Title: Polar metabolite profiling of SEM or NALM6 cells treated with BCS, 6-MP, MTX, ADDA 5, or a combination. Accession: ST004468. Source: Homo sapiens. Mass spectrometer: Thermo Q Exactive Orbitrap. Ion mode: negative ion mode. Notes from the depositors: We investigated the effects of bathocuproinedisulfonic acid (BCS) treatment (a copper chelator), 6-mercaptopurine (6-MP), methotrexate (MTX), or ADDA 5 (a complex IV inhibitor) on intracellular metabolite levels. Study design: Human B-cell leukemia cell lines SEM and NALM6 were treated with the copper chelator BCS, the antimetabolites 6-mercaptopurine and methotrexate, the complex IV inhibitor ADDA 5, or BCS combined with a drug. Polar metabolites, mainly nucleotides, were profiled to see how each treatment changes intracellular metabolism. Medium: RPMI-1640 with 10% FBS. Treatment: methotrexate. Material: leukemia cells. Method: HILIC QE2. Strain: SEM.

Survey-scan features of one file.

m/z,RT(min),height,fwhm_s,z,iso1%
354.859,18.68,4.3e5,18,-,-
334.913,18.68,4.2e5,10,-,-
229.023,18.68,3.6e5,13,-,-
228.917,18.68,3.0e5,7,-,-
82.973,18.68,2.7e5,30,-,-
103.414,18.68,2.6e5,7,-,-
230.948,18.68,2.2e5,4,-,-
694.761,18.68,2.1e5,16,-,-
401.078,18.68,2.0e5,11,-,-
335.057,18.68,1.9e5,26,-,-
73.978,18.68,1.9e5,12,-,-
667.284,18.68,1.7e5,9,-,-
628.831,18.70,1.8e5,20,-,-
270.942,18.70,2.8e6,29,-,-
310.935,18.70,2.3e6,30,-,-
80.012,18.70,1.6e6,33,-,-
368.884,18.70,1.4e6,19,-,-
164.965,18.70,1.3e6,35,-,-
295.405,18.70,9.3e5,21,-,-
719.766,18.70,9.0e5,22,-,-
190.956,18.70,8.0e5,33,-,-
270.929,18.70,7.3e5,29,-,-
802.740,18.70,6.8e5,28,-,-
683.443,18.70,6.2e5,7,-,-
458.827,18.70,4.7e5,28,-,-
400.846,18.70,4.3e5,25,-,-
898.209,18.70,3.8e5,20,-,-
468.855,18.70,3.6e5,26,-,-
654.791,18.70,3.3e5,16,-,-
226.019,18.70,3.0e5,15,-,-
294.890,18.70,2.8e5,23,-,-
79.865,18.70,2.7e5,6,-,-
99.006,18.70,2.6e5,29,-,-
91.638,18.70,2.3e5,23,-,-
124.003,18.70,2.1e5,20,-,-
242.945,18.70,2.1e5,3,-,-
150.964,18.70,1.9e5,29,-,-
564.792,18.70,1.8e5,25,-,-
909.714,18.70,1.7e5,12,-,-
228.920,18.72,7.2e5,32,-,-
400.841,18.72,5.5e5,26,-,-
294.886,18.72,4.4e5,29,-,-
96.988,18.73,2.3e6,38,-,-
206.951,18.73,2.0e6,36,-,-
230.936,18.73,1.7e6,30,-,-
526.828,18.73,1.4e6,19,-,-
144.977,18.73,1.1e6,28,-,-
970.687,18.73,1.0e6,22,1,19
296.919,18.73,7.4e5,26,-,-
825.230,18.73,6.6e5,16,-,-
272.921,18.73,5.1e5,28,-,-
211.954,18.73,3.0e5,29,-,-
243.979,18.73,2.8e5,8,-,-
375.923,18.73,2.8e5,19,-,-
979.346,18.73,2.2e5,6,-,-
767.747,18.73,2.2e5,10,-,-
666.783,18.74,5.5e5,20,-,-
652.791,18.75,2.7e6,24,-,-
844.727,18.75,2.3e6,23,1,15
401.370,18.75,2.2e6,23,1,10
758.758,18.75,1.7e6,26,1,18
277.925,18.75,1.6e6,28,-,-
309.951,18.75,1.2e6,28,-,-
482.871,18.75,1.2e6,26,1,11
547.828,18.75,9.8e5,23,-,-
343.897,18.75,8.3e5,26,-,-
508.835,18.75,7.8e5,22,-,-
719.265,18.75,6.8e5,23,-,-
633.297,18.75,6.7e5,23,2,68
772.248,18.75,6.3e5,19,-,-
362.891,18.75,6.2e5,25,-,-
838.061,18.75,5.4e5,22,-,-
244.963,18.75,5.2e5,25,-,-
895.372,18.75,4.7e5,16,-,-
498.819,18.75,3.7e5,13,-,-
706.783,18.75,3.3e5,10,-,-
878.715,18.75,3.0e5,13,-,-
140.935,18.75,2.5e5,20,-,-
163.995,18.75,2.4e5,22,-,-
127.005,18.75,2.1e5,9,-,-
697.107,18.75,2.1e5,7,-,-
82.087,18.75,2.0e5,6,-,-
165.974,18.75,1.9e5,23,-,-
70.313,18.75,1.9e5,7,-,-
128.000,18.75,1.9e5,6,-,-
683.777,18.75,1.8e5,13,-,-
460.823,18.75,1.7e5,21,-,-
453.850,18.77,2.0e6,26,-,-
580.313,18.77,5.0e5,13,-,-
348.388,18.77,2.7e6,21,-,-
897.707,18.77,1.7e6,22,-,-
864.722,18.77,1.4e6,20,1,21
686.280,18.77,8.8e5,19,2,53
739.261,18.77,6.5e5,22,2,65
91.639,18.77,5.5e5,22,-,-
767.417,18.77,5.5e5,25,-,-
124.973,18.77,4.7e5,30,-,-
692.785,18.77,4.2e5,19,-,-
402.884,18.77,3.8e5,26,-,-
931.194,18.77,3.8e5,22,-,-
454.352,18.77,3.4e5,13,-,-
720.768,18.77,3.0e5,14,-,-
673.798,18.77,2.6e5,9,-,-
134.975,18.77,2.3e5,35,-,-
507.836,18.79,1.3e6,26,-,-
296.908,18.79,9.5e5,30,1,5
442.865,18.79,9.4e5,26,1,11
653.797,18.79,3.1e5,19,-,-
383.889,18.79,2.9e5,19,-,-
400.904,18.79,2.1e5,23,-,-
402.872,18.80,1.7e6,26,-,-
269.958,18.80,1.6e6,30,-,-
877.712,18.80,1.5e6,22,-,-
908.711,18.80,1.3e6,22,-,-
480.853,18.80,1.3e6,22,-,-
203.987,18.80,9.9e5,38,-,-
666.282,18.80,8.1e5,22,-,-
950.690,18.80,8.1e5,23,-,-
754.086,18.80,7.4e5,17,-,-
792.245,18.80,6.4e5,20,-,-
860.051,18.80,6.2e5,17,-,-
560.317,18.80,6.2e5,21,2,68
845.228,18.80,4.9e5,17,-,-
315.402,18.80,3.9e5,6,2,36
588.836,18.80,3.3e5,22,-,-
122.974,18.80,3.1e5,17,-,-
156.956,18.80,3.1e5,22,-,-
527.330,18.80,2.6e5,11,-,-
163.018,18.80,2.6e5,6,-,-
966.016,18.80,2.3e5,14,-,-
984.177,18.80,2.1e5,13,-,-
73.978,18.80,1.9e5,9,-,-
162.973,18.80,1.9e5,7,-,-
684.111,18.80,1.9e5,6,-,-
222.916,18.80,1.8e5,6,-,-
348.888,18.82,1.2e6,23,-,-
162.968,18.82,9.1e5,36,-,-
294.921,18.82,4.7e5,29,-,-
873.382,18.82,4.6e5,26,-,-
732.094,18.82,4.5e5,22,-,-
548.829,18.82,4.4e5,25,-,-
228.840,18.82,3.6e5,9,-,-
334.913,18.82,3.5e5,4,-,-
225.969,18.82,3.1e5,10,-,-
268.939,18.82,2.9e5,22,-,-
335.398,18.82,2.3e5,9,-,-
294.768,18.82,2.1e5,20,-,-
167.962,18.82,2.1e5,12,-,-
334.732,18.82,2.0e5,19,3,48
376.907,18.84,1.9e6,29,-,-
416.900,18.84,1.6e6,28,1,7
613.301,18.84,6.2e5,19,1,20
522.863,18.84,5.4e5,26,-,-
400.654,18.84,1.9e5,10,-,-
368.384,18.85,2.2e6,23,-,-
312.914,18.85,2.1e6,30,-,-
171.962,18.85,8.0e5,36,-,-
123.972,18.85,5.1e5,35,-,-
789.407,18.85,4.9e5,33,-,-
185.977,18.85,4.9e5,35,-,-
449.861,18.85,3.6e5,23,-,-
878.214,18.85,3.5e5,20,-,-
696.773,18.85,3.4e5,16,-,-
228.948,18.85,3.3e5,9,-,-
580.814,18.85,2.9e5,20,-,-
620.814,18.85,2.5e5,17,-,-
334.923,18.85,2.1e5,16,-,-
122.932,18.85,2.0e5,26,-,-
228.923,18.87,4.8e5,13,-,-
489.853,18.87,3.3e5,22,-,-
760.759,18.87,2.3e5,9,-,-
190.944,18.89,5.4e5,29,-,-
122.964,18.89,3.3e5,7,-,-
188.931,18.89,2.4e5,9,-,-
898.709,18.89,2.1e5,10,-,-
184.969,18.92,8.4e5,41,-,-
162.954,18.92,7.6e5,9,-,-
334.913,18.92,3.0e5,6,-,-
162.907,18.94,3.3e5,12,-,-
228.842,18.94,2.7e5,10,-,-
122.974,18.94,2.6e5,10,-,-
229.022,18.97,2.3e5,5,-,-
162.971,18.99,2.3e5,15,-,-
162.955,19.04,5.7e5,10,-,-
122.974,19.09,1.8e5,12,-,-
94.981,19.11,2.0e6,9,-,-
732.094,19.11,1.9e5,12,-,-
799.730,19.19,2.2e5,7,-,-
852.714,19.19,1.8e5,9,-,-
673.770,19.21,2.2e5,8,1,19
693.765,19.21,2.0e5,6,-,-
375.869,19.21,3.8e5,9,1,11
620.786,19.21,2.1e5,6,1,19
746.746,19.21,2.1e5,9,-,-
726.751,19.21,2.0e5,7,-,-
779.734,19.21,1.9e5,7,-,-
640.782,19.21,1.8e5,7,-,-
355.873,19.23,3.9e5,9,1,10
456.835,19.24,7.6e5,11,1,5
408.855,19.24,4.8e5,9,1,14
522.806,19.24,4.4e5,10,1,10
840.704,19.24,3.3e5,7,1,18
734.737,19.24,2.5e5,9,-,-
946.670,19.24,2.1e5,9,-,-
416.842,19.26,1.4e6,11,1,5
628.773,19.26,4.1e5,9,-,-
562.800,19.26,2.6e5,10,1,5
284.898,19.26,1.9e5,12,-,-
310.878,19.26,2.1e6,12,1,4
350.870,19.26,1.5e6,12,1,3
681.756,19.26,1.8e5,6,1,23
246.904,19.29,2.2e5,13,-,-
856.678,19.29,2.1e5,8,-,-
750.713,19.29,2.1e5,6,-,-
578.774,19.29,2.0e5,8,1,5
644.747,19.31,2.6e5,7,1,22
424.829,19.31,1.8e5,6,1,26
472.809,19.31,4.4e5,9,1,5
538.780,19.31,3.2e5,9,1,7
872.652,19.31,1.9e5,8,-,-
660.720,19.33,2.1e5,6,1,18
178.935,19.34,2.5e6,18,-,-
366.844,19.34,9.2e5,11,1,4
432.816,19.34,8.6e5,9,1,8
180.933,19.34,1.8e5,18,-,-
326.852,19.36,1.4e6,12,1,4
488.783,19.36,3.3e5,12,1,4
554.756,19.36,2.9e5,8,-,-
448.790,19.38,6.0e5,11,1,8
262.878,19.38,2.7e5,19,-,-
570.729,19.38,2.1e5,11,1,11
260.880,19.39,2.2e6,16,-,-
161.959,19.39,2.3e5,24,-,-
382.818,19.41,6.8e5,14,1,4
504.756,19.43,3.2e5,12,-,-
182.932,19.46,9.5e5,26,-,-
222.886,19.46,7.5e5,24,1,3
156.953,19.46,1.8e5,23,-,-
276.854,19.49,1.6e6,25,-,-
194.909,19.51,5.6e5,24,-,-
278.852,19.53,3.3e5,25,-,-
72.970,19.54,1.5e6,15,-,-
160.951,19.57,1.8e6,35,-,-
95.986,19.57,1.4e6,31,-,-
154.917,19.57,1.1e6,24,-,-
139.977,19.57,1.0e6,31,-,-
198.906,19.57,9.4e5,24,1,3
292.828,19.57,7.4e5,21,-,-
294.826,19.57,2.1e5,21,-,-
310.878,19.59,2.9e5,3,-,-
228.932,19.59,2.5e5,3,-,-
432.816,19.59,1.8e5,3,-,-
414.766,19.62,4.9e5,28,-,-
374.774,19.62,4.7e5,21,-,-
618.652,19.62,1.8e5,24,-,-
80.965,19.64,5.9e5,76,-,-
430.740,19.64,2.1e5,21,-,-
496.712,19.66,3.5e5,26,-,-
376.772,19.66,1.8e5,21,1,3
